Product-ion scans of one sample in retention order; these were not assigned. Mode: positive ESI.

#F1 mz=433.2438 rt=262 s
Intense: [119.089,120.082,227.135,245.136,397.229,415.245,431.276]
Moderate: [119.054,125.099,189.113,191.116,215.130,233.080,411.055]

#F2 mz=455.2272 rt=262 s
Intense: [455.224]
Moderate: [93.074,95.087,101.059,125.101,223.132,231.107,233.080,253.147,291.153,294.084,309.175,337.163,422.236]

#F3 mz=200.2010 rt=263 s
Intense: [200.198]
Moderate: [88.073,95.086,116.108,158.108,163.147]

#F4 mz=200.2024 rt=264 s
Intense: [123.082,153.091,174.182,181.062]

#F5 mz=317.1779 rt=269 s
Intense: [299.170]
Moderate: [127.145,139.142,141.086,149.060,179.076,207.108,212.200,219.205,222.123,243.200,255.162,277.174,317.180]

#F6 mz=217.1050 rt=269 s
Intense: [87.045,174.183,185.177,199.091,200.201,205.045]
Moderate: [213.991]

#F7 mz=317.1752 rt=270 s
Intense: [85.096,207.113,221.121,299.168]
Moderate: [149.062,215.106,235.078,237.017,271.153,275.190,277.177,299.273,314.956,315.211]

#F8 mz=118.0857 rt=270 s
Intense: [118.087]
Moderate: [118.064]

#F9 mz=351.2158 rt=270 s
Intense: [351.220]
Moderate: [105.067,168.134,185.090,237.105,260.855,268.167,269.173,293.179,307.135,327.168,332.168,349.203]
Faint: [151.108]

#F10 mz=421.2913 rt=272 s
Intense: [421.292]
Moderate: [184.080,189.113,227.132,231.190,257.023,331.019,355.103,369.244,371.129,376.095,396.175,419.212,419.273]

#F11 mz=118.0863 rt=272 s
Intense: [118.087]
Moderate: [118.047]
Faint: [118.148,118.345]

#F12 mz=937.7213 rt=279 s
Intense: [240.233]
Moderate: [241.236,343.297,685.584,686.589]
Faint: [344.299,687.589]

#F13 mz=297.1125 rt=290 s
Intense: [125.130,277.220,279.191]
Moderate: [105.065,111.113,139.143,148.126,169.155,179.145,185.165,253.130,261.220,279.247,295.297]

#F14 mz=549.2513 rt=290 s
Intense: [297.112]
Moderate: [121.099,155.107,159.072,164.084,298.104,315.125]
Faint: [101.073,163.107,183.108,275.124,299.115,311.224,533.391]

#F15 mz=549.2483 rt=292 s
Intense: [297.110]
Moderate: [122.957,142.938,143.107,250.911,275.131,298.120,299.107,331.213,547.309]
Faint: [237.103,343.182,511.313,511.377]

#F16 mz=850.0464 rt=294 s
Intense: [808.003]
Moderate: [675.982,809.008,850.048]
Faint: [228.910,299.926,359.953,431.953,523.963,543.958,583.967,655.974]

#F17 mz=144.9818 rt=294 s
Intense: [144.982]
Moderate: [121.967]

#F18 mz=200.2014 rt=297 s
Intense: [200.198]
Moderate: [111.045,181.154]

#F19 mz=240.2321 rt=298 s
Intense: [240.231]
Moderate: [181.122]
Faint: [99.041,109.104,110.101,113.058,141.841,163.070,165.085,165.170,183.137,211.206,224.207]

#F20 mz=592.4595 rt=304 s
Intense: [316.284]
Moderate: [250.255,269.173,280.264,298.275,317.292]
Faint: [239.197,281.270,299.163,299.278,333.136,351.153,401.208,553.294]

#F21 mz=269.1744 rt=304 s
Intense: [269.173]
Moderate: [111.115,121.098,211.209,223.200,235.213,251.204]
Faint: [152.075,153.127,207.204,230.218,248.232,266.014,267.155]

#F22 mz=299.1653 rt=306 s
Intense: [155.106,167.113,199.042,201.102,202.163,228.065,257.251,280.281,282.206]
Moderate: [123.114,222.973,281.075,281.170,297.235]

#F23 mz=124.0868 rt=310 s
Intense: [124.087]
Moderate: [123.963]

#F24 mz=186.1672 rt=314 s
Intense: [186.167]
Moderate: [128.109,140.117,141.090,142.122,162.139,168.141,170.157,182.157,184.167]
Faint: [103.124,144.061,156.137,180.175]

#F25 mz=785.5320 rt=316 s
Intense: [268.261]
Moderate: [269.264,371.328,372.328]
Faint: [173.134,230.242,242.282,285.298,362.131,373.224,383.230,389.245,399.255,425.227]

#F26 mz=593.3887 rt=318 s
Intense: [247.058,593.382]
Moderate: [125.100,133.088,137.062,144.112,171.080,203.110,256.269,295.147,321.213,337.212,423.186,555.431]

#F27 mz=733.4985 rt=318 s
Intense: [268.262,393.307]
Moderate: [177.054,269.264,335.299,371.325,394.313]
Faint: [145.035,187.153,239.144,273.252,327.255,521.205,655.352]

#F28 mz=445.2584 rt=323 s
Intense: [305.272]
Moderate: [151.099,306.273]
Faint: [123.081,169.095,195.139,200.211,243.232,349.297,351.149,366.332,379.176,443.346]

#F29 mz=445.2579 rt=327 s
Intense: [305.268]
Moderate: [151.093,306.273]
Faint: [89.064,133.105,195.129,349.290,351.152,385.218,429.309]

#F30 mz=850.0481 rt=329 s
Intense: [807.997]
Moderate: [327.249,371.271,407.206,808.999,850.041]
Faint: [248.913,299.927,319.936,451.233,451.960,543.959,563.964,675.977]

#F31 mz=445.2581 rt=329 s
Intense: [305.269]
Moderate: [151.097,306.273]
Faint: [133.086,155.105,307.270,349.296,350.299,351.156,365.298,385.220]

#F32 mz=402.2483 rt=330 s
Intense: [305.271]
Moderate: [89.062,306.265]
Faint: [151.088,176.130,179.118,297.221,307.265,320.288,322.291,352.159,385.249]

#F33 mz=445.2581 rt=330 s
Intense: [305.269]
Moderate: [306.271,349.295]
Faint: [151.095,195.124,350.300]

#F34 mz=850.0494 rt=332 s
Intense: [808.001]
Moderate: [371.278,451.232,809.008,850.051]
Faint: [175.993,372.279,446.281,467.203,543.964,563.956,655.971,675.985,693.995]

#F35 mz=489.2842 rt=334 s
Intense: [349.294]
Moderate: [195.122,350.299]
Faint: [133.086,351.297,393.320,410.347]

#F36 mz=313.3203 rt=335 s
Intense: [268.260,313.317]
Moderate: [295.222]
Faint: [139.067,141.126,149.057,179.105,183.093,225.106,265.183,266.103,269.262,270.259,279.133]

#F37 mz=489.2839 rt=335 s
Intense: [349.296,393.323,410.350]
Moderate: [133.086,239.148,394.328,411.355]
Faint: [177.114,195.125,199.205,243.228,350.307]

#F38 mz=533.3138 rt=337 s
Intense: [393.322]
Moderate: [394.325,454.384]
Faint: [133.085,195.126,239.146,243.234,437.343,455.236,473.277,474.283]

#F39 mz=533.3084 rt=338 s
Intense: [393.323,437.342,454.374]
Moderate: [177.109,394.326,438.345,455.378]
Faint: [124.990,133.086,199.203,243.231,283.173,456.383,473.271]

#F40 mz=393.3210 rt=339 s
Intense: [199.167,393.325]
Moderate: [89.058,99.113,133.090,167.026,168.040,193.161,199.205,239.145,243.232,254.215,331.294,333.089]

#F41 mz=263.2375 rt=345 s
Intense: [263.240]
Moderate: [97.105,125.135,135.117,159.125,206.169,245.140,245.226]
Faint: [95.083,107.080]

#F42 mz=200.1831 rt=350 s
Intense: [128.106,142.122]
Moderate: [103.072,143.126,154.122,156.143,157.128,159.111,161.123,170.160,182.155,187.106]

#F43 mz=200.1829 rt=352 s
Intense: [122.087,126.094,128.105,142.121,170.158]
Moderate: [114.091,128.139,185.176]
Faint: [129.107]

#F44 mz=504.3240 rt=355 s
Intense: [407.345,424.371]
Moderate: [133.083,149.142,189.145,200.210,239.160,258.248,263.169,341.229,383.251,408.342,425.371,429.286]

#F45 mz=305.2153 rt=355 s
Intense: [95.084,109.100,212.238,305.218]
Moderate: [91.052,139.156,151.072,179.071,187.112,193.078,193.117,253.156,287.194,303.227]

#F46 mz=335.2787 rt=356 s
Intense: [89.060,195.125]
Moderate: [97.064,107.064,133.086,134.094,177.111,179.104,181.082,196.130,223.083,229.221,256.165,291.199]

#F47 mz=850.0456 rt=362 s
Intense: [808.001]
Moderate: [675.984,809.004,850.045]
Faint: [175.985,245.937,248.912,319.934,339.936,543.953,563.964,583.983,655.976,809.999]

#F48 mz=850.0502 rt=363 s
Intense: [808.000]
Moderate: [675.986,809.012,850.046]
Faint: [319.936,359.948,451.956,543.960,563.964,583.971,635.963,677.003]

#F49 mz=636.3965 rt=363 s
Intense: [556.438]
Moderate: [177.110,495.393,539.410,557.438]
Faint: [133.084,221.141,240.231,257.241,302.272,496.406,540.422,558.441,561.392]

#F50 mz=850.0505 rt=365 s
Intense: [808.003]
Moderate: [272.257,809.005,850.043]
Faint: [227.923,248.916,255.230,273.258,319.934,328.971,431.954,543.962,563.969,675.991]

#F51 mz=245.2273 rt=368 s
Intense: [245.229]
Moderate: [175.155]
Faint: [91.056,105.037,119.086,121.100,124.114,135.118,148.123,162.130,209.160,217.097,229.197]

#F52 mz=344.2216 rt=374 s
Intense: [240.232,344.226]
Moderate: [163.078,207.171,296.285,342.307,342.344]
Faint: [135.050,169.156,241.236,267.222,283.282,315.203,318.375]

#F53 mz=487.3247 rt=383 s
Intense: [487.330]
Moderate: [155.110,161.125,179.175,193.122,199.137,231.139,242.149,245.071,304.196,377.218,433.262,454.323,485.352]

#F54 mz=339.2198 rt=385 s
Intense: [337.236]
Moderate: [95.081,120.082,143.000,172.098,207.136,249.228,263.082,277.215,291.193,296.294,320.300,323.250,337.104]

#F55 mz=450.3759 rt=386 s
Intense: [450.372]
Moderate: [126.052,133.099,145.123,188.153,227.132,249.056,289.091,293.214,324.319,346.302,347.303,391.364,392.384]

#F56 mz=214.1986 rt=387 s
Intense: [128.107]
Moderate: [97.096,114.093,129.115,168.145,170.156,182.149,184.177,194.186,210.188]
Faint: [130.114,156.141]

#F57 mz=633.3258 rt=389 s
Intense: [633.326]
Moderate: [553.431]
Faint: [133.084,171.123,221.138,265.111,265.143,283.108,327.193,371.224,443.339,513.378,554.436,631.319]

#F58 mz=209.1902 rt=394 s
Intense: [209.192]
Moderate: [99.084,191.179]
Faint: [93.067,109.104,163.037]

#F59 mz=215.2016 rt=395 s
Intense: [215.203]
Moderate: [117.098]
Faint: [139.082,151.079,166.805,175.143,197.155]

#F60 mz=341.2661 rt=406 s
Intense: [339.248]
Moderate: [85.041,107.082,163.076,175.146,185.040,212.064,239.117,240.235,267.120,280.264,283.261,295.229,339.306]

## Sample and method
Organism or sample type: Homo sapiens
Mass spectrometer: maXis
Study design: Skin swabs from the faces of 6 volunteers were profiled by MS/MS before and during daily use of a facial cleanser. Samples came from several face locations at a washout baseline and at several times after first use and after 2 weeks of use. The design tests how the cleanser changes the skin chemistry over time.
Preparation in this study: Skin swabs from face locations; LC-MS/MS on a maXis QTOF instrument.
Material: facial skin swab
Time: day 14, 24 hours after use
Treatment: Colgate facial cleanser
Dataset: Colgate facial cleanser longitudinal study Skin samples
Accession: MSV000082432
